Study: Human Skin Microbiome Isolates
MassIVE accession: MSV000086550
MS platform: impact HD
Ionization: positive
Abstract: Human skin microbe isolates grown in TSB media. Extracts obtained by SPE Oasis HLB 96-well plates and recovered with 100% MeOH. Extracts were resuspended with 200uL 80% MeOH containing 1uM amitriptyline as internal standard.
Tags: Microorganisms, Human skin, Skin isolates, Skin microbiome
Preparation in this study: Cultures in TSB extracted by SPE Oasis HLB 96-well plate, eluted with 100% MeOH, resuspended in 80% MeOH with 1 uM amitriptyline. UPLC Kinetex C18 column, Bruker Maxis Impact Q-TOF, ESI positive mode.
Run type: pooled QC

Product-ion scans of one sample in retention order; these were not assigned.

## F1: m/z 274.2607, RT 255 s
(88.043,9)
(102.062,5)
(106.057,14)
(112.001,3)
(117.042,3)
(130.978,5)
(167.002,2)
(203.071,3)
(230.232,8)
(233.116,5)
(256.248,18)
(274.260,100)

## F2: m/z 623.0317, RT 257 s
(125.964,5)
(269.923,5)
(287.935,5)
(289.930,8)
(290.915,5)
(291.926,5)
(329.948,5)
(331.944,13)
(351.950,11)
(353.946,5)
(393.964,26)
(395.959,5)
(413.970,16)
(415.965,15)
(455.982,23)
(457.979,7)
(475.989,25)
(477.985,40)
(540.004,100)
(541.006,10)
(558.015,33)
(623.032,85)

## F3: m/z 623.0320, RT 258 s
(269.923,5)
(287.935,5)
(289.930,7)
(290.915,5)
(329.948,5)
(331.944,13)
(333.939,5)
(351.951,10)
(353.946,5)
(373.957,5)
(393.963,25)
(395.960,5)
(413.970,14)
(415.966,14)
(455.983,22)
(457.978,5)
(475.990,23)
(477.985,41)
(540.004,100)
(541.007,9)
(558.015,33)
(623.032,82)

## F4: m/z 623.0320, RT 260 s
(269.923,5)
(287.936,4)
(289.930,7)
(290.916,6)
(291.926,5)
(331.944,12)
(333.939,4)
(351.952,9)
(353.947,5)
(373.957,5)
(393.964,25)
(395.959,4)
(413.970,15)
(415.966,13)
(455.982,21)
(457.978,6)
(475.989,24)
(477.985,41)
(540.004,100)
(541.006,10)
(558.015,31)
(623.032,91)

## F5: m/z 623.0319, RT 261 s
(269.923,6)
(287.935,4)
(289.930,8)
(290.915,5)
(311.937,4)
(331.943,15)
(333.940,4)
(351.951,10)
(353.947,5)
(373.956,5)
(393.964,27)
(395.960,4)
(413.971,16)
(415.966,15)
(455.983,22)
(457.978,7)
(475.990,24)
(477.986,41)
(540.004,100)
(541.007,10)
(558.015,35)
(623.031,88)

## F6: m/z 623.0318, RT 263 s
(125.965,5)
(269.923,4)
(287.935,5)
(289.930,9)
(291.925,5)
(329.948,5)
(331.944,14)
(333.939,5)
(351.951,10)
(353.946,6)
(393.963,25)
(395.959,4)
(413.971,16)
(415.965,15)
(455.982,22)
(457.978,7)
(475.989,25)
(477.985,41)
(540.003,100)
(541.006,11)
(558.015,34)
(623.031,90)

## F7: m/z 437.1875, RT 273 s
(130.975,16)
(148.986,5)
(150.981,5)
(323.083,4)
(437.187,100)

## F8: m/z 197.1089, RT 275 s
(70.030,54)
(72.045,10)
(91.022,5)
(95.018,28)
(98.029,56)
(98.944,6)
(99.033,9)
(100.045,11)
(112.961,7)
(121.002,51)
(122.007,5)
(124.086,53)
(137.046,7)
(149.038,15)
(149.080,6)
(150.945,7)
(153.041,15)
(154.050,100)
(155.050,6)
(169.111,23)
(180.077,6)
(197.109,31)

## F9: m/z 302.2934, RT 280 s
(88.043,12)
(106.057,10)
(130.974,7)
(284.280,15)
(285.285,5)
(302.293,100)

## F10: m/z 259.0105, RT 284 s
(76.895,5)
(98.945,15)
(112.966,5)
(130.975,100)
(131.976,5)
(148.988,79)
(166.957,14)
(167.000,41)
(168.954,8)
(185.013,7)
(186.964,5)
(197.109,5)
(223.033,8)

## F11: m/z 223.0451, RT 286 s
(73.012,5)
(132.988,4)
(151.002,6)
(169.012,9)
(189.002,5)
(190.981,49)
(191.983,4)
(196.955,7)
(207.013,47)
(208.015,4)
(208.993,100)
(209.993,7)
(210.991,8)

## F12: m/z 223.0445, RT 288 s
(73.015,7)
(118.973,4)
(130.975,6)
(132.987,5)
(151.000,12)
(167.002,5)
(167.034,6)
(169.011,12)
(189.003,5)
(190.981,48)
(191.982,8)
(192.981,4)
(196.956,5)
(207.013,48)
(208.017,6)
(208.994,100)
(209.995,15)
(210.992,10)
(214.974,4)

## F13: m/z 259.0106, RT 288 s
(82.948,8)
(98.945,9)
(100.960,5)
(107.053,5)
(112.962,23)
(116.956,6)
(118.972,9)
(130.975,100)
(131.979,7)
(148.988,83)
(166.956,12)
(167.000,43)
(184.969,6)
(223.034,5)

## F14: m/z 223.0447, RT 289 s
(73.014,7)
(98.948,7)
(112.964,5)
(130.974,16)
(132.988,5)
(148.991,11)
(151.001,13)
(169.016,20)
(180.961,5)
(190.002,5)
(190.980,78)
(192.975,10)
(194.978,7)
(196.954,9)
(198.973,10)
(207.013,61)
(208.992,100)
(209.993,14)
(210.990,12)
(214.968,9)

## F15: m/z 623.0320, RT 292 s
(125.965,5)
(287.935,5)
(289.930,8)
(290.915,5)
(291.926,5)
(329.948,5)
(331.943,14)
(351.951,10)
(353.946,5)
(373.957,5)
(393.963,27)
(395.959,6)
(413.969,17)
(415.967,15)
(455.983,22)
(457.978,6)
(475.990,24)
(477.985,41)
(540.004,100)
(541.007,9)
(558.015,34)
(623.031,86)

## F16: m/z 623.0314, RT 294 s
(269.923,5)
(289.930,8)
(290.915,5)
(291.928,4)
(311.936,4)
(329.948,4)
(331.944,14)
(351.950,9)
(353.946,5)
(393.964,25)
(395.959,5)
(413.971,15)
(415.966,15)
(455.982,24)
(457.979,7)
(475.989,26)
(477.985,41)
(478.981,4)
(540.004,100)
(541.007,9)
(558.015,36)
(623.032,86)

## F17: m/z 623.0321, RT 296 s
(125.965,5)
(269.924,5)
(287.934,4)
(289.930,9)
(290.915,5)
(329.948,4)
(331.944,13)
(333.939,5)
(351.951,10)
(353.947,5)
(373.956,5)
(393.964,27)
(413.972,15)
(415.965,14)
(455.982,20)
(457.980,7)
(475.990,22)
(477.986,39)
(540.004,100)
(541.008,8)
(558.016,31)
(623.032,85)

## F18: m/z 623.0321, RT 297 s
(287.936,5)
(289.931,8)
(290.915,4)
(291.926,4)
(331.943,13)
(333.939,5)
(349.955,4)
(351.950,10)
(353.946,5)
(373.956,4)
(393.964,25)
(395.960,4)
(413.970,15)
(415.965,15)
(455.983,20)
(457.979,6)
(475.989,22)
(477.986,37)
(540.004,100)
(541.007,9)
(558.015,33)
(623.032,85)

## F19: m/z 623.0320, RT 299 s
(125.964,5)
(269.923,6)
(289.931,7)
(290.914,5)
(291.926,4)
(331.944,13)
(351.951,8)
(353.946,4)
(373.955,4)
(391.967,5)
(393.963,25)
(413.971,17)
(415.966,14)
(455.983,20)
(457.978,6)
(475.990,23)
(477.985,39)
(478.984,4)
(540.004,100)
(541.007,9)
(558.015,34)
(623.032,82)

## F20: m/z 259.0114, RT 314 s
(98.944,11)
(112.962,11)
(130.975,100)
(148.988,53)
(166.956,6)
(166.999,25)
(184.968,5)
(223.032,5)

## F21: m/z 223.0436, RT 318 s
(73.012,13)
(130.974,5)
(136.981,6)
(150.998,9)
(169.010,6)
(190.981,77)
(191.981,9)
(192.984,4)
(196.956,8)
(207.013,53)
(208.016,5)
(208.994,100)
(209.994,20)
(210.971,5)
(210.986,7)

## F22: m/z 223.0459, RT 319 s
(73.012,17)
(150.999,15)
(169.012,13)
(190.981,64)
(191.981,6)
(192.981,4)
(196.956,8)
(207.014,64)
(208.013,7)
(208.992,100)
(209.992,13)
(210.991,15)
(214.971,4)

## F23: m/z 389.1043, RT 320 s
(149.021,8)
(167.033,10)
(207.013,19)
(223.046,36)
(224.046,6)
(225.026,100)
(226.027,20)
(227.021,11)
(281.038,10)
(283.018,8)
(299.049,35)
(300.051,10)

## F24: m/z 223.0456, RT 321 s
(73.013,5)
(130.978,7)
(166.999,7)
(169.013,11)
(190.981,56)
(191.985,8)
(192.978,9)
(196.956,10)
(198.969,5)
(207.012,59)
(208.992,100)
(210.987,7)

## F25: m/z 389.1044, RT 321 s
(149.020,8)
(167.033,13)
(207.014,21)
(223.046,37)
(224.046,6)
(225.026,100)
(226.026,17)
(227.023,10)
(281.038,10)
(283.018,5)
(299.049,35)
(300.050,8)

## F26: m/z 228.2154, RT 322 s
(74.026,4)
(88.044,12)
(95.055,3)
(102.060,15)
(116.081,7)
(130.975,4)
(148.062,3)
(172.148,4)
(228.215,100)

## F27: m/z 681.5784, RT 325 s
(115.058,100)
(116.043,14)
(133.072,5)
(237.208,7)
(333.292,7)
(334.278,9)
(351.292,69)
(352.288,24)
(353.281,8)
(369.303,46)
(387.305,6)
(681.579,57)

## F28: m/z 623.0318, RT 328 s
(287.935,5)
(289.930,7)
(291.927,5)
(329.948,5)
(331.944,14)
(333.940,5)
(351.950,10)
(353.947,6)
(373.957,5)
(393.963,25)
(395.960,5)
(413.971,15)
(415.966,14)
(455.983,21)
(457.979,7)
(475.990,25)
(477.986,40)
(478.984,4)
(540.004,100)
(541.006,10)
(558.014,33)
(623.031,85)

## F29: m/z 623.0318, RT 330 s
(125.965,4)
(269.923,4)
(289.930,7)
(290.915,5)
(291.926,4)
(311.936,4)
(331.943,12)
(333.940,5)
(351.950,10)
(353.946,5)
(393.964,26)
(395.958,4)
(413.971,16)
(415.966,15)
(455.983,20)
(457.978,7)
(475.989,23)
(477.985,36)
(540.003,100)
(541.007,8)
(558.014,32)
(623.032,83)

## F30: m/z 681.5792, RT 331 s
(70.030,6)
(114.026,5)
(115.058,100)
(116.043,23)
(116.062,14)
(133.071,8)
(159.053,7)
(237.209,5)
(333.281,16)
(351.290,61)
(352.275,41)
(353.281,12)
(369.302,62)
(370.306,7)
(387.312,9)
(663.568,5)
(681.583,54)

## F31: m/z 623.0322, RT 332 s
(269.924,5)
(289.930,7)
(290.915,6)
(291.926,5)
(329.946,5)
(331.943,13)
(351.951,9)
(353.947,5)
(373.956,5)
(393.963,26)
(395.960,5)
(413.971,17)
(415.966,16)
(455.983,20)
(457.977,6)
(475.990,23)
(477.986,39)
(478.981,5)
(540.004,100)
(541.007,10)
(558.015,34)
(623.031,84)

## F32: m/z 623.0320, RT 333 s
(269.923,5)
(287.934,5)
(289.931,8)
(290.914,5)
(291.927,4)
(311.935,4)
(331.944,13)
(351.951,11)
(353.946,5)
(373.956,6)
(393.964,24)
(395.960,5)
(413.971,16)
(415.966,14)
(455.982,21)
(457.979,6)
(475.990,23)
(477.985,38)
(540.004,100)
(541.007,10)
(558.016,32)
(623.032,87)

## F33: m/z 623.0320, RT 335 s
(269.923,5)
(287.935,6)
(289.930,7)
(291.926,5)
(311.936,5)
(329.947,5)
(331.943,14)
(351.950,9)
(353.947,5)
(373.957,6)
(393.963,25)
(395.961,5)
(413.970,15)
(415.967,15)
(455.982,21)
(457.980,7)
(475.989,26)
(477.985,39)
(540.004,100)
(541.006,9)
(558.014,34)
(623.032,81)

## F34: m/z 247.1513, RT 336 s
(98.029,5)
(107.032,9)
(120.052,30)
(124.059,100)
(130.976,5)
(148.063,14)
(154.050,12)
(165.090,10)

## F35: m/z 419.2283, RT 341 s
(84.049,5)
(130.977,10)
(251.031,100)
(252.036,15)
(307.097,25)
(311.283,5)
(363.160,5)

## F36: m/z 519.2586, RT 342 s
(251.030,14)
(252.035,6)
(307.098,28)
(308.102,6)
(363.165,24)
(364.166,4)
(419.226,4)
(519.259,100)

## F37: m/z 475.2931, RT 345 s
(225.026,6)
(251.031,100)
(252.036,16)
(299.051,7)
(307.098,92)
(308.101,18)
(363.163,62)
(364.166,13)
(419.227,5)

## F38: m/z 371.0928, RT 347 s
(73.012,31)
(91.026,12)
(167.033,14)
(169.013,6)
(225.027,5)
(265.002,7)
(266.986,36)
(267.987,4)
(268.964,33)
(269.962,5)
(281.036,16)
(283.015,16)
(284.998,100)
(285.998,23)
(286.993,14)
(299.049,49)
(300.049,5)
(301.062,5)
(303.008,11)
(325.323,5)
(355.063,5)
(368.416,4)

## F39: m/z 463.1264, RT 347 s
(149.020,7)
(167.033,7)
(207.014,17)
(223.046,55)
(224.047,14)
(225.026,94)
(226.026,22)
(227.021,10)
(266.985,7)
(281.038,28)
(282.039,10)
(283.020,11)
(284.997,14)
(285.996,4)
(297.070,4)
(299.050,100)
(300.050,33)
(301.048,15)
(355.061,9)

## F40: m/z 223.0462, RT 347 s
(151.000,6)
(169.014,14)
(189.004,6)
(190.981,70)
(191.980,4)
(196.957,5)
(198.974,4)
(207.014,53)
(208.017,10)
(208.993,100)
(209.993,9)
(210.989,7)
(214.969,7)

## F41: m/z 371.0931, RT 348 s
(73.012,14)
(91.025,8)
(167.033,15)
(169.010,5)
(225.027,6)
(265.010,6)
(266.985,34)
(267.988,6)
(268.966,39)
(269.965,5)
(270.959,6)
(281.040,12)
(283.014,12)
(284.018,12)
(284.996,100)
(285.996,22)
(286.992,12)
(299.048,36)
(300.052,13)
(301.048,5)
(303.013,6)
(355.059,5)

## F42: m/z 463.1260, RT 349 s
(73.012,4)
(149.021,7)
(167.033,7)
(207.013,16)
(208.012,4)
(223.046,56)
(224.048,12)
(225.026,100)
(226.026,22)
(227.022,11)
(266.986,6)
(281.038,28)
(282.039,8)
(283.020,11)
(284.997,15)
(285.996,5)
(297.070,4)
(299.050,99)
(300.050,32)
(301.047,16)
(355.060,8)

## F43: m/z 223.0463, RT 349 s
(150.998,5)
(169.012,10)
(170.992,6)
(178.944,4)
(190.981,53)
(191.982,12)
(192.979,10)
(207.014,62)
(208.014,8)
(208.993,100)
(209.998,7)
(210.981,6)

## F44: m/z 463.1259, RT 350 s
(149.020,5)
(167.033,7)
(207.014,17)
(223.046,49)
(224.047,11)
(225.026,100)
(226.027,22)
(227.022,9)
(266.985,6)
(281.038,27)
(282.039,9)
(283.019,10)
(284.997,15)
(297.070,5)
(299.050,99)
(300.051,32)
(301.048,15)
(355.061,7)

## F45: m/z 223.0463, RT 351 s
(73.012,7)
(91.024,6)
(132.986,6)
(169.012,8)
(182.063,6)
(190.982,69)
(191.980,6)
(192.972,5)
(196.956,8)
(207.012,64)
(208.993,100)
(209.994,9)
(214.964,5)

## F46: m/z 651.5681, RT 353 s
(70.030,11)
(95.054,4)
(115.058,100)
(116.043,23)
(141.040,14)
(237.206,16)
(305.284,6)
(306.267,7)
(311.286,5)
(333.280,17)
(334.291,6)
(351.292,87)
(352.282,25)
(353.282,12)
(369.302,62)
(370.306,9)
(387.312,6)
(397.334,19)
(398.337,5)
(634.564,4)
(649.276,4)
(651.564,55)

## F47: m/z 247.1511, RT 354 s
(98.030,8)
(120.054,16)
(124.059,100)
(148.062,31)
(154.052,16)
(165.089,5)
(189.092,8)

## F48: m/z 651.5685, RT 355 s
(70.029,7)
(113.045,4)
(115.058,100)
(116.043,16)
(133.073,5)
(159.054,6)
(237.205,12)
(333.279,10)
(334.282,7)
(351.292,52)
(352.280,28)
(353.283,7)
(369.301,47)
(370.312,9)
(371.305,4)
(387.313,7)
(397.341,12)
(651.569,45)

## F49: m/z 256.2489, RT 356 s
(88.044,13)
(95.055,2)
(102.061,12)
(116.079,5)
(130.096,4)
(130.975,3)
(144.115,3)
(256.248,100)

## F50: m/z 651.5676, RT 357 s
(70.031,10)
(115.058,100)
(116.042,13)
(116.059,7)
(133.071,6)
(159.053,11)
(219.193,6)
(237.204,9)
(254.234,5)
(333.278,13)
(334.290,7)
(351.291,69)
(352.285,23)
(353.274,7)
(369.302,48)
(370.308,15)
(387.314,20)
(388.316,11)
(397.328,8)
(398.344,7)
(633.557,6)
(651.567,46)

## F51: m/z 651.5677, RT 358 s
(70.029,7)
(97.044,4)
(115.058,100)
(116.043,25)
(116.062,14)
(133.072,7)
(159.050,4)
(219.201,5)
(237.207,16)
(265.240,6)
(283.251,6)
(305.285,6)
(333.280,14)
(334.280,10)
(351.291,53)
(352.284,24)
(369.302,58)
(370.303,13)
(371.301,5)
(387.313,18)
(397.331,7)
(651.565,42)

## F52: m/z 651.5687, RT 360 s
(70.029,8)
(97.070,6)
(115.058,100)
(116.044,14)
(123.089,4)
(133.070,10)
(159.051,4)
(237.205,9)
(333.277,19)
(334.281,4)
(351.291,43)
(352.283,25)
(353.278,8)
(369.302,60)
(370.303,9)
(387.313,17)
(397.336,9)
(633.556,6)
(651.565,43)

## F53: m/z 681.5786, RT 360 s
(70.030,6)
(115.059,100)
(116.042,17)
(133.067,6)
(159.053,12)
(237.209,10)
(297.268,4)
(306.274,5)
(311.280,16)
(333.281,16)
(351.292,63)
(352.276,27)
(353.255,21)
(369.302,48)
(370.303,7)
(371.301,4)
(387.311,5)
(681.575,48)

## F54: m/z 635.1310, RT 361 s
(115.059,7)
(301.050,5)
(304.246,5)
(323.253,6)
(353.259,11)
(354.261,5)
(355.064,6)
(357.055,7)
(617.112,6)
(633.461,6)
(635.127,100)

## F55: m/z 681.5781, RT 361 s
(70.031,10)
(115.058,100)
(116.043,22)
(133.071,7)
(141.039,5)
(159.056,11)
(237.206,7)
(305.284,8)
(311.283,7)
(333.280,16)
(334.285,5)
(351.291,60)
(352.280,37)
(353.274,13)
(369.303,40)
(370.304,13)
(679.427,4)
(681.578,56)

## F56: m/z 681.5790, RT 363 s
(70.030,5)
(114.029,5)
(115.058,100)
(116.043,13)
(116.060,8)
(133.068,6)
(142.043,4)
(159.054,14)
(254.237,5)
(306.269,4)
(311.286,7)
(333.277,19)
(334.279,5)
(351.293,60)
(352.282,45)
(353.282,11)
(363.162,8)
(369.302,60)
(370.303,14)
(387.313,11)
(681.581,56)

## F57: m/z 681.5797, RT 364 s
(70.027,8)
(97.036,5)
(115.058,100)
(116.042,19)
(116.060,5)
(133.070,10)
(135.089,5)
(159.053,6)
(237.208,6)
(254.229,5)
(297.267,11)
(333.282,17)
(351.253,4)
(351.290,47)
(352.280,31)
(353.280,8)
(369.304,44)
(370.307,11)
(377.311,4)
(681.578,49)

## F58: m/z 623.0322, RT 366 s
(269.922,5)
(287.934,5)
(289.931,9)
(290.915,4)
(291.926,5)
(329.947,4)
(331.944,12)
(333.939,4)
(351.951,10)
(353.947,5)
(373.956,5)
(393.964,25)
(413.971,15)
(415.965,12)
(455.983,20)
(457.980,6)
(475.990,22)
(477.986,36)
(540.004,100)
(541.006,9)
(558.015,34)
(623.031,82)

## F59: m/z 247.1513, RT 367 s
(83.028,9)
(103.024,10)
(107.030,18)
(120.054,23)
(124.060,100)
(148.062,23)
(149.066,5)
(154.049,11)
(165.092,6)
(189.091,8)

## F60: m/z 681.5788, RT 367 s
(70.030,8)
(115.058,100)
(116.042,12)
(133.072,7)
(159.052,10)
(237.203,6)
(254.231,5)
(311.285,7)
(333.280,8)
(334.279,4)
(351.292,48)
(352.277,27)
(353.280,6)
(369.302,42)
(370.310,19)
(387.315,6)
(681.580,46)

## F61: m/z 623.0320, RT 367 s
(125.965,5)
(269.923,5)
(287.936,4)
(289.930,8)
(329.948,5)
(331.945,13)
(333.939,4)
(351.951,9)
(353.947,5)
(373.957,4)
(393.963,25)
(395.959,4)
(413.971,16)
(415.966,14)
(455.983,21)
(457.978,7)
(475.990,22)
(477.986,37)
(540.004,100)
(541.008,10)
(558.016,29)
(623.031,90)

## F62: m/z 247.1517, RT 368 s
(120.054,13)
(124.060,100)
(148.062,19)
(154.051,10)
(165.091,10)

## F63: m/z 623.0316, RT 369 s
(269.924,5)
(287.935,5)
(289.930,8)
(290.913,5)
(331.943,15)
(333.940,4)
(351.952,11)
(353.947,5)
(373.956,5)
(393.964,25)
(395.959,4)
(413.970,16)
(415.965,13)
(455.982,20)
(457.978,5)
(475.990,25)
(477.985,40)
(478.983,4)
(540.004,100)
(541.006,11)
(558.014,35)
(623.031,92)
